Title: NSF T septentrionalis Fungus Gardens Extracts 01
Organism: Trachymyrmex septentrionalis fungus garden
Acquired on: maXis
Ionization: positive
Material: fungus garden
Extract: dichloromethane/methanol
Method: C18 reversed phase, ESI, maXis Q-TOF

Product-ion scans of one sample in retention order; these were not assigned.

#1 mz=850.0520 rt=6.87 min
386.180 : 88
429.145 : 114
441.186 : 193
442.191 : 171
448.696 : 89
463.661 : 87
569.413 : 87
624.191 : 115
808.000 : 1000
809.006 : 152

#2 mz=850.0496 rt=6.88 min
181.088 : 82
429.142 : 86
441.184 : 140
443.208 : 91
509.322 : 85
555.342 : 84
675.974 : 103
807.996 : 1000
808.075 : 108
847.352 : 99

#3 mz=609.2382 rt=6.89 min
475.205 : 127
477.225 : 220
549.244 : 483
550.211 : 207
550.246 : 209
551.212 : 163
565.243 : 135
567.303 : 182
581.244 : 389
609.234 : 1000

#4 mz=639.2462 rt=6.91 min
337.197 : 192
491.196 : 165
566.230 : 149
579.232 : 155
580.229 : 283
580.255 : 214
589.206 : 155
605.232 : 252
637.245 : 240
639.239 : 1000

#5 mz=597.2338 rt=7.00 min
503.210 : 468
504.226 : 250
505.184 : 221
506.191 : 276
525.256 : 327
553.251 : 621
554.233 : 401
555.235 : 255
565.211 : 501
597.237 : 1000

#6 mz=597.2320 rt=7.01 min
187.077 : 211
214.107 : 195
440.158 : 218
503.213 : 307
553.248 : 1000
554.245 : 210
555.254 : 248
565.197 : 203
565.231 : 302
597.240 : 652

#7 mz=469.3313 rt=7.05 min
205.159 : 140
217.159 : 110
233.155 : 178
235.170 : 138
243.226 : 88
253.205 : 111
261.142 : 88
423.321 : 397
424.327 : 115
469.334 : 1000

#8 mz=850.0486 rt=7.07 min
177.092 : 161
320.087 : 116
321.165 : 111
405.204 : 121
452.200 : 116
454.977 : 130
808.000 : 1000
809.013 : 230
820.548 : 119
847.448 : 120

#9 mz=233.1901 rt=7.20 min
173.090 : 65
186.136 : 76
187.113 : 90
188.112 : 58
189.167 : 87
201.133 : 161
203.140 : 82
217.159 : 957
218.163 : 352
233.188 : 1000

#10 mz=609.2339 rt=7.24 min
503.199 : 90
504.213 : 112
537.247 : 418
538.251 : 155
549.213 : 972
550.218 : 778
551.221 : 213
591.224 : 90
593.248 : 105
609.229 : 1000

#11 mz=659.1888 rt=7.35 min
596.166 : 403
597.167 : 1000
598.170 : 471
599.167 : 849
600.162 : 179
628.142 : 168
629.145 : 161
630.148 : 129
656.193 : 118
657.187 : 171

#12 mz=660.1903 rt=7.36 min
535.235 : 110
597.162 : 1000
598.170 : 563
599.162 : 648
600.170 : 536
628.141 : 208
629.145 : 215
630.146 : 143
630.176 : 121
631.149 : 104

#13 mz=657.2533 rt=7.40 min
489.195 : 238
520.205 : 685
521.211 : 429
550.255 : 210
595.169 : 1000
596.170 : 252
597.166 : 746
598.174 : 206
599.166 : 319
621.238 : 266

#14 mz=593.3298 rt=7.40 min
208.139 : 52
310.066 : 60
315.160 : 55
319.238 : 49
395.743 : 55
478.005 : 49
479.259 : 65
495.292 : 51
531.237 : 76
593.332 : 1000

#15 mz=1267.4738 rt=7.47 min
623.251 : 88
624.254 : 30
627.224 : 20
641.257 : 28
645.230 : 1000
646.235 : 271
647.236 : 112

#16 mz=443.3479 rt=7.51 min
181.117 : 711
191.102 : 497
201.137 : 786
241.196 : 887
275.173 : 704
326.218 : 761
341.897 : 510
385.356 : 566
407.322 : 1000
428.285 : 510

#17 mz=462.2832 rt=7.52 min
181.122 : 306
209.137 : 155
215.187 : 155
223.154 : 172
290.136 : 482
309.210 : 184
350.159 : 272
402.270 : 198
402.307 : 156
462.279 : 1000

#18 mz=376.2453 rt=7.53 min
191.105 : 81
202.137 : 106
204.099 : 78
212.060 : 83
217.055 : 81
264.121 : 624
316.227 : 170
349.146 : 76
357.235 : 83
376.248 : 1000

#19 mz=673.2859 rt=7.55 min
514.258 : 277
568.265 : 247
586.272 : 962
587.279 : 291
610.243 : 304
613.266 : 812
614.264 : 339
629.302 : 240
655.266 : 247
673.289 : 1000

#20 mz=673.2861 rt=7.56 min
505.186 : 414
507.195 : 450
569.263 : 441
586.280 : 959
613.264 : 554
614.262 : 546
615.275 : 456
620.207 : 367
655.269 : 441
673.278 : 1000

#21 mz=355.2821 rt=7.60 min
200.144 : 135
202.082 : 182
208.016 : 149
211.989 : 137
254.958 : 153
263.237 : 164
270.162 : 192
327.174 : 153
337.204 : 131
355.280 : 1000

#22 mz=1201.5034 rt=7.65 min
553.278 : 34
595.253 : 1000
596.259 : 377
597.268 : 336
597.325 : 25
598.277 : 70
607.258 : 170
608.252 : 73
609.264 : 38

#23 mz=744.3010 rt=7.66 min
460.224 : 181
492.251 : 158
520.245 : 466
521.252 : 125
531.239 : 366
559.232 : 295
560.238 : 156
591.259 : 1000
592.263 : 342
593.267 : 148

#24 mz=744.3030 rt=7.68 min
460.225 : 162
492.252 : 148
520.249 : 323
521.248 : 165
531.240 : 269
532.243 : 101
559.228 : 202
591.258 : 1000
592.261 : 362
685.289 : 91

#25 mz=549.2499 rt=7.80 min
184.071 : 72
369.335 : 38
461.193 : 68
461.220 : 56
493.258 : 71
493.296 : 47
521.253 : 419
522.259 : 144
523.260 : 57
549.249 : 1000

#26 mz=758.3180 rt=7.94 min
460.224 : 288
492.249 : 306
505.222 : 138
519.242 : 146
520.245 : 1000
521.252 : 344
545.256 : 278
605.276 : 401
606.283 : 425
758.316 : 339

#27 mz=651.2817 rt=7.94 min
550.260 : 97
577.243 : 127
579.216 : 94
591.227 : 114
601.249 : 79
603.228 : 83
609.270 : 124
635.269 : 101
637.266 : 94
651.276 : 1000

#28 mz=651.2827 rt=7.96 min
490.197 : 95
573.240 : 87
591.219 : 87
609.263 : 118
619.254 : 122
633.264 : 91
635.245 : 128
637.259 : 99
649.419 : 109
651.281 : 1000

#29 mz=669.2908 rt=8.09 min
219.108 : 190
522.230 : 226
564.258 : 196
567.256 : 1000
568.265 : 185
592.150 : 331
594.150 : 185
596.293 : 203
651.286 : 247
669.283 : 904

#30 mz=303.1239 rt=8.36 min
189.152 : 164
208.105 : 153
214.100 : 261
236.100 : 145
237.107 : 192
243.107 : 212
244.116 : 203
251.118 : 1000
252.106 : 212
275.130 : 166

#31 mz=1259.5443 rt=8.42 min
593.278 : 65
607.254 : 71
621.273 : 187
622.281 : 49
637.262 : 67
639.280 : 1000
640.280 : 448
641.287 : 116
643.254 : 612
644.255 : 208

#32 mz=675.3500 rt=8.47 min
231.062 : 543
411.174 : 491
561.225 : 664
562.231 : 260
567.290 : 407
596.299 : 476
600.158 : 638
601.167 : 333
673.262 : 1000
675.353 : 254

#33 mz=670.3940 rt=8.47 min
209.118 : 1000
490.201 : 419
495.201 : 259
561.220 : 326
566.286 : 302
567.299 : 419
568.298 : 260
595.288 : 799
596.295 : 345
605.239 : 448

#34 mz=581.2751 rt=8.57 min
468.210 : 100
521.250 : 83
537.290 : 74
548.238 : 98
549.248 : 589
550.254 : 209
551.263 : 83
553.270 : 94
579.260 : 178
581.276 : 1000

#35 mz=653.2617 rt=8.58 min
539.251 : 506
548.235 : 380
594.171 : 635
594.245 : 341
595.286 : 373
621.234 : 452
621.266 : 1000
635.242 : 664
635.277 : 674
653.255 : 412

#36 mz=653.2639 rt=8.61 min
540.242 : 160
579.228 : 429
580.235 : 115
594.245 : 727
595.252 : 285
596.247 : 113
621.236 : 416
622.240 : 192
635.278 : 101
653.261 : 1000

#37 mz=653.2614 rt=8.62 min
551.230 : 211
562.217 : 94
579.222 : 747
580.223 : 234
593.245 : 121
594.247 : 1000
595.248 : 292
621.234 : 474
622.235 : 152
653.258 : 899

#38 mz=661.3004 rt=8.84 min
459.219 : 389
473.230 : 512
487.249 : 268
515.246 : 738
516.246 : 314
547.271 : 237
575.266 : 1000
576.270 : 412
601.281 : 301
661.301 : 652

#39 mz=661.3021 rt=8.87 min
447.297 : 270
459.217 : 411
473.231 : 530
487.246 : 245
515.244 : 798
516.250 : 434
547.270 : 276
575.268 : 1000
576.267 : 514
661.309 : 486

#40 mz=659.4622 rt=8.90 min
215.068 : 579
373.213 : 354
389.255 : 639
447.299 : 700
448.280 : 348
515.232 : 470
575.265 : 1000
576.270 : 567
623.265 : 327
657.470 : 655

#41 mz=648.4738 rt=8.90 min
364.358 : 1000
365.362 : 236
568.419 : 343
569.427 : 251
590.407 : 351
591.259 : 266
592.263 : 269
645.262 : 217
646.264 : 246
646.390 : 167

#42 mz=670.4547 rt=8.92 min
209.115 : 135
247.131 : 181
311.153 : 255
505.331 : 165
575.498 : 124
667.314 : 385
667.562 : 163
668.320 : 213
668.587 : 175
670.451 : 1000

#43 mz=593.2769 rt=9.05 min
249.113 : 33
395.382 : 43
438.819 : 31
531.373 : 31
533.251 : 107
534.275 : 46
590.464 : 36
591.262 : 63
591.385 : 112
593.275 : 1000

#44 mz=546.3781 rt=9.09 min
255.166 : 133
266.292 : 82
376.190 : 82
434.250 : 287
435.254 : 127
490.303 : 125
544.360 : 344
544.490 : 154
544.579 : 89
546.374 : 1000

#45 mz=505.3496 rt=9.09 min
201.171 : 140
215.055 : 93
221.988 : 105
226.139 : 96
391.211 : 113
393.222 : 346
394.229 : 114
503.329 : 401
503.390 : 100
505.356 : 1000

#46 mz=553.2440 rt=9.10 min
493.222 : 144
494.232 : 47
521.215 : 99
522.223 : 106
523.239 : 40
538.224 : 43
550.532 : 47
551.262 : 45
551.354 : 55
553.242 : 1000

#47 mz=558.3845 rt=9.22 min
190.125 : 304
197.080 : 579
208.132 : 292
236.127 : 610
254.141 : 774
388.253 : 480
446.253 : 668
448.263 : 708
500.373 : 1000
558.378 : 829

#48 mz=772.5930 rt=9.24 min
184.072 : 393
245.230 : 194
247.245 : 206
257.228 : 273
274.254 : 258
275.238 : 770
292.264 : 869
300.289 : 1000
301.294 : 202
574.518 : 366

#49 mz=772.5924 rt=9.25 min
184.075 : 773
274.252 : 365
275.236 : 626
280.269 : 246
282.275 : 256
292.265 : 671
300.291 : 1000
301.291 : 265
574.519 : 274
575.527 : 373

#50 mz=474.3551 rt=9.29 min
189.098 : 32
191.097 : 38
199.107 : 35
250.104 : 68
301.233 : 36
362.230 : 519
363.233 : 53
472.345 : 48
472.479 : 70
474.354 : 1000

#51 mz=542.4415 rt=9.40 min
177.098 : 198
276.949 : 128
369.315 : 131
417.408 : 137
489.419 : 126
508.344 : 130
524.433 : 1000
525.443 : 310
540.556 : 324
542.448 : 522

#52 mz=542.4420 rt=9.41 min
179.074 : 145
231.213 : 145
476.410 : 148
506.439 : 201
524.427 : 1000
525.433 : 384
539.532 : 281
540.407 : 231
540.556 : 145
542.448 : 962

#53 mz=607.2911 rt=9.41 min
258.149 : 180
276.157 : 191
322.164 : 173
336.177 : 158
434.288 : 112
494.312 : 122
547.270 : 342
548.268 : 119
605.455 : 84
607.291 : 1000

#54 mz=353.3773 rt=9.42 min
182.126 : 139
192.142 : 45
212.943 : 113
269.197 : 121
270.176 : 154
270.276 : 1000
271.282 : 178

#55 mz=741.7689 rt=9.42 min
187.147 : 163
197.224 : 159
353.377 : 452
371.388 : 1000
491.341 : 214
551.371 : 142
551.503 : 685
552.513 : 217
663.487 : 365
685.471 : 476

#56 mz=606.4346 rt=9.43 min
217.121 : 457
258.146 : 494
276.161 : 845
322.167 : 1000
336.178 : 856
337.183 : 237
434.292 : 559
547.270 : 851
548.271 : 384
606.433 : 464

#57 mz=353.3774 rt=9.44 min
214.995 : 113
219.219 : 180
229.157 : 116
229.195 : 129
251.064 : 104
270.277 : 1000
271.284 : 191
306.148 : 121
318.170 : 111

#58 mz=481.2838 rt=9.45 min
176.081 : 87
193.140 : 69
250.149 : 93
253.201 : 73
255.182 : 90
344.195 : 87
348.174 : 119
463.313 : 68
478.433 : 112
481.278 : 1000

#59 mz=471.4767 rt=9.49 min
200.147 : 35
207.210 : 39
249.258 : 62
261.260 : 31
305.319 : 88
319.352 : 43
347.369 : 45
417.447 : 167
418.453 : 77
469.387 : 1000

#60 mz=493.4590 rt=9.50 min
191.146 : 163
201.078 : 150
247.246 : 121
379.205 : 311
412.104 : 121
424.371 : 121
491.334 : 365
491.398 : 134
491.447 : 312
493.463 : 1000

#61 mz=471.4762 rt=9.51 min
193.193 : 31
236.243 : 21
263.271 : 43
319.338 : 49
333.352 : 21
375.397 : 22
417.445 : 94
418.446 : 34
469.386 : 1000

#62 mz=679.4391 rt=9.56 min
221.080 : 220
237.076 : 143
239.091 : 634
295.154 : 100
567.315 : 89
619.421 : 124
677.431 : 300
677.500 : 93
677.544 : 117
679.439 : 1000

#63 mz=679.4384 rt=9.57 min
193.085 : 145
221.079 : 214
237.077 : 169
239.090 : 543
240.093 : 102
257.104 : 130
567.312 : 135
619.417 : 273
677.417 : 443
679.433 : 1000

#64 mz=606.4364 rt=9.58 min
276.161 : 496
277.161 : 119
304.158 : 228
305.156 : 124
322.165 : 1000
323.170 : 133
388.277 : 96
434.291 : 180
547.272 : 289
606.428 : 146

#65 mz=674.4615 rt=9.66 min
237.077 : 185
250.143 : 291
284.140 : 219
293.174 : 333
294.136 : 445
335.221 : 758
421.255 : 521
422.267 : 208
671.489 : 193
674.460 : 1000

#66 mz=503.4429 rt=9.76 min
217.086 : 69
236.198 : 64
240.185 : 76
255.209 : 83
265.244 : 71
389.224 : 126
485.373 : 73
501.430 : 75
501.528 : 122
503.442 : 1000

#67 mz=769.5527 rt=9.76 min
270.146 : 154
288.160 : 262
298.142 : 170
334.166 : 1000
335.170 : 180
350.161 : 166
352.174 : 483
394.177 : 160
421.258 : 167
430.288 : 336

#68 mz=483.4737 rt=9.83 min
191.177 : 426
207.209 : 417
217.195 : 848
221.189 : 852
235.203 : 1000
293.281 : 686
431.455 : 722
432.470 : 439
447.455 : 507
481.353 : 484

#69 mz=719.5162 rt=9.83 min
264.270 : 357
265.271 : 180
413.250 : 229
453.218 : 591
536.507 : 261
579.355 : 418
580.367 : 234
593.374 : 787
717.485 : 175
719.513 : 1000

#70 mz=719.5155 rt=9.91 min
328.080 : 130
453.219 : 515
454.225 : 246
579.355 : 710
580.380 : 188
593.375 : 773
594.376 : 297
716.519 : 150
717.518 : 148
719.516 : 1000

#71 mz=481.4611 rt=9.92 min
213.128 : 100
217.194 : 286
219.209 : 1000
220.216 : 131
237.217 : 266
247.241 : 153
261.259 : 290
265.251 : 211
275.271 : 280
479.348 : 100

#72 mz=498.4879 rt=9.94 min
217.192 : 311
219.211 : 650
235.206 : 270
237.223 : 1000
261.258 : 443
262.259 : 269
383.222 : 430
427.433 : 256
428.434 : 268
445.437 : 367

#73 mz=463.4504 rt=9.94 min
177.093 : 743
178.096 : 275
189.129 : 297
205.084 : 265
373.346 : 255
385.329 : 278
403.359 : 1000
417.373 : 258
418.372 : 305
445.365 : 990

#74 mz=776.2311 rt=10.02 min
223.062 : 235
285.011 : 197
299.062 : 433
341.018 : 168
355.070 : 1000
356.072 : 342
357.070 : 189
359.028 : 426
360.029 : 149
429.093 : 145

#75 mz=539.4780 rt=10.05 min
207.212 : 205
208.212 : 63
217.195 : 666
225.219 : 67
235.207 : 1000
236.208 : 110
275.272 : 150
443.424 : 115
469.439 : 178
487.450 : 273

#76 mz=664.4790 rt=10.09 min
279.146 : 128
380.205 : 220
440.227 : 257
492.338 : 187
552.351 : 1000
553.350 : 280
661.533 : 136
662.479 : 143
662.518 : 141
664.486 : 934

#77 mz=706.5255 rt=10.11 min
306.134 : 62
352.141 : 85
370.152 : 113
418.257 : 72
436.272 : 64
482.274 : 222
483.286 : 66
594.396 : 451
595.402 : 209
706.525 : 1000

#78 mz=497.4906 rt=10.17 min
187.044 : 269
207.211 : 284
217.196 : 402
218.195 : 342
275.274 : 486
443.458 : 1000
444.463 : 288
445.480 : 208
461.468 : 720
494.466 : 325

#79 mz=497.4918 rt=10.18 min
187.034 : 271
217.190 : 183
239.071 : 180
247.243 : 301
345.346 : 213
431.346 : 198
443.464 : 1000
444.468 : 392
494.468 : 251
495.466 : 193

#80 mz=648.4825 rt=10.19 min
190.124 : 113
286.145 : 423
304.155 : 214
322.165 : 145
362.341 : 263
364.357 : 1000
365.359 : 286
378.225 : 406
406.219 : 120
490.353 : 151

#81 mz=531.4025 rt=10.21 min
191.106 : 1000
192.107 : 141
209.106 : 150
219.109 : 156
253.107 : 294
275.270 : 145
461.724 : 156
513.390 : 480
529.455 : 154
531.396 : 476

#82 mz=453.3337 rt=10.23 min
187.036 : 1000
243.151 : 168
350.371 : 175
352.392 : 590
410.397 : 260
416.432 : 168
433.467 : 175
450.405 : 221
450.428 : 238
451.495 : 193

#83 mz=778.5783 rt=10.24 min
184.075 : 280
299.064 : 33
355.073 : 36
359.022 : 20
579.357 : 23
719.519 : 61
720.522 : 45
775.528 : 32
776.533 : 57
778.580 : 1000

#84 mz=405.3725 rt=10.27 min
179.105 : 120
181.123 : 100
195.137 : 241
195.174 : 95
203.177 : 96
209.157 : 222
235.149 : 101
238.185 : 86
251.203 : 133
405.369 : 1000

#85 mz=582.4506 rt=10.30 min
177.092 : 399
254.112 : 180
266.115 : 303
267.120 : 151
370.346 : 556
371.349 : 287
532.417 : 1000
533.420 : 745
551.435 : 138
580.549 : 139

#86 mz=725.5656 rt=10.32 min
202.122 : 98
220.135 : 149
248.127 : 236
276.120 : 127
290.147 : 129
294.134 : 1000
295.136 : 203
312.141 : 188
341.220 : 98
723.507 : 107

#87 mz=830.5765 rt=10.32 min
288.159 : 33
295.118 : 52
297.140 : 54
334.165 : 84
335.166 : 51
352.177 : 45
770.549 : 124
771.555 : 67
828.562 : 86
830.574 : 1000

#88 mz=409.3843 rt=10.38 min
192.187 : 160
195.115 : 170
203.183 : 157
217.191 : 273
270.281 : 133
311.238 : 158
313.283 : 150
368.385 : 1000
369.392 : 383
390.380 : 178

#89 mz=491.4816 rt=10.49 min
201.159 : 54
223.136 : 66
269.148 : 117
336.805 : 43
337.180 : 44
381.259 : 1000
381.797 : 43
382.265 : 47
415.801 : 47
489.437 : 98

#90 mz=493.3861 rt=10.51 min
189.164 : 65
191.184 : 65
235.117 : 62
269.136 : 277
337.808 : 55
381.260 : 1000
382.266 : 168
461.239 : 57
490.449 : 95
493.379 : 506

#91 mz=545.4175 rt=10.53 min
191.104 : 1000
192.108 : 103
223.128 : 45
259.151 : 38
267.114 : 58
457.437 : 39
463.457 : 40
543.417 : 111
543.472 : 37
545.417 : 62

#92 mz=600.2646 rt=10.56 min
490.314 : 233
531.234 : 340
532.246 : 200
559.229 : 556
568.494 : 295
591.259 : 1000
592.256 : 361
597.499 : 413
598.518 : 274
600.260 : 739

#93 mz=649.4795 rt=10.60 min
234.114 : 131
262.107 : 333
264.122 : 88
362.337 : 217
363.349 : 166
364.360 : 328
468.358 : 340
647.540 : 104
647.602 : 111
649.476 : 1000

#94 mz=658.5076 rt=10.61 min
225.073 : 80
227.093 : 65
269.111 : 74
362.259 : 66
378.370 : 74
544.355 : 115
546.379 : 208
547.377 : 84
656.487 : 557
658.505 : 1000

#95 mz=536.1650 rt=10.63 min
223.068 : 138
281.050 : 388
282.278 : 318
299.064 : 1000
300.066 : 226
301.058 : 228
326.963 : 208
344.976 : 345
359.027 : 282
534.497 : 208

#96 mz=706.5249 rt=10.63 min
177.089 : 498
193.123 : 152
265.176 : 550
337.234 : 492
338.241 : 133
355.065 : 125
448.334 : 109
550.410 : 165
594.408 : 284
706.524 : 1000

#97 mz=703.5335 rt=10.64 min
177.088 : 783
193.119 : 150
265.177 : 1000
281.053 : 118
337.235 : 484
353.265 : 122
355.071 : 77
425.319 : 217
550.403 : 77
594.398 : 88

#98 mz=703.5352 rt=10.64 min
177.090 : 987
178.091 : 211
193.119 : 409
249.143 : 174
265.174 : 715
281.205 : 141
337.234 : 1000
338.243 : 148
425.319 : 355
701.496 : 209

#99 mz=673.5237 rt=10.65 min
177.089 : 1000
193.120 : 609
265.179 : 190
266.178 : 88
337.233 : 778
338.234 : 107
425.321 : 105
497.378 : 254
499.372 : 79
671.508 : 79

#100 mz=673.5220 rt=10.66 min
177.089 : 1000
178.087 : 113
193.120 : 507
194.120 : 94
265.177 : 584
266.181 : 88
337.234 : 857
338.235 : 203
425.323 : 177
497.383 : 204

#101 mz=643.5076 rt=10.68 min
177.089 : 813
178.090 : 124
193.121 : 520
265.182 : 121
337.236 : 1000
338.236 : 258
362.335 : 87
365.195 : 546
366.193 : 122
497.382 : 357

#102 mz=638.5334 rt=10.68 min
177.091 : 172
229.166 : 94
231.182 : 96
263.202 : 296
264.207 : 169
279.200 : 153
307.189 : 1000
350.351 : 102
617.561 : 108
635.501 : 149

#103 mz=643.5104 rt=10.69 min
177.089 : 888
193.120 : 798
194.124 : 122
265.174 : 129
337.234 : 1000
338.238 : 184
353.262 : 129
365.192 : 503
497.383 : 594
498.387 : 114

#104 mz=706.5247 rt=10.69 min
337.230 : 180
360.222 : 120
409.343 : 97
426.292 : 219
550.406 : 97
551.411 : 104
579.365 : 101
594.397 : 446
703.570 : 101
706.525 : 1000

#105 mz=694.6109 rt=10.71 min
173.132 : 490
185.137 : 285
255.213 : 242
394.409 : 655
412.415 : 1000
567.320 : 337
623.399 : 363
691.529 : 307
691.584 : 281
692.569 : 366

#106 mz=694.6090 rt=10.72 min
173.136 : 292
390.374 : 215
394.405 : 405
412.412 : 1000
511.262 : 276
567.327 : 235
623.380 : 367
691.544 : 222
691.578 : 292
692.551 : 185

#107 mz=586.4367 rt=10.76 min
282.170 : 26
362.187 : 98
418.246 : 315
419.255 : 64
474.312 : 1000
475.313 : 347
476.321 : 30
530.376 : 221
531.378 : 87
586.431 : 45

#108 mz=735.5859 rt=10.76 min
279.135 : 455
391.260 : 1000
392.264 : 404
409.269 : 265
521.395 : 297
607.394 : 215
651.540 : 197
652.526 : 299
732.421 : 189
735.595 : 254

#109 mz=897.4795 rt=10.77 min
415.175 : 210
563.225 : 1000
564.230 : 241
565.220 : 224
619.285 : 820
621.295 : 139
675.344 : 534
676.354 : 452
677.365 : 171
711.280 : 342

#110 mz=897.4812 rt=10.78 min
415.175 : 152
416.182 : 152
513.235 : 124
528.303 : 105
563.229 : 599
564.228 : 255
565.233 : 98
619.284 : 1000
675.362 : 299
676.358 : 189

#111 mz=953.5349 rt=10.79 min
233.175 : 142
563.234 : 649
564.235 : 381
619.289 : 1000
620.285 : 271
621.294 : 156
675.338 : 175
677.346 : 143
731.409 : 502
732.409 : 142

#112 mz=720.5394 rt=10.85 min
324.151 : 108
436.269 : 130
496.295 : 284
548.403 : 112
565.428 : 70
608.415 : 642
609.421 : 205
610.427 : 130
718.534 : 73
720.540 : 1000

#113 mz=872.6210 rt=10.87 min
308.169 : 33
323.116 : 62
324.117 : 37
325.131 : 51
334.150 : 52
362.162 : 60
363.168 : 39
870.607 : 67
870.657 : 78
872.617 : 1000

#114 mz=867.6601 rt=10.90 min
270.155 : 102
323.112 : 181
334.164 : 162
360.144 : 167
362.159 : 1000
363.161 : 108
379.164 : 119
380.169 : 739
381.173 : 105
445.270 : 114

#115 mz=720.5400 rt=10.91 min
260.125 : 44
278.138 : 41
436.267 : 50
496.290 : 188
548.392 : 97
549.398 : 41
608.414 : 441
609.417 : 242
610.441 : 51
720.541 : 1000

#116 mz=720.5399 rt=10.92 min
306.130 : 66
324.140 : 58
436.266 : 93
496.291 : 187
497.295 : 49
548.397 : 158
608.419 : 658
609.424 : 126
610.429 : 62
720.540 : 1000

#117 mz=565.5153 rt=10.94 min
177.126 : 114
283.122 : 79
283.272 : 88
289.096 : 85
310.306 : 90
328.351 : 98
523.441 : 87
562.360 : 94
563.522 : 384
565.514 : 1000

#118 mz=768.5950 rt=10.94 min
250.143 : 273
291.146 : 212
322.139 : 213
350.195 : 411
368.204 : 721
396.271 : 190
424.270 : 527
425.273 : 306
480.331 : 1000
554.405 : 301
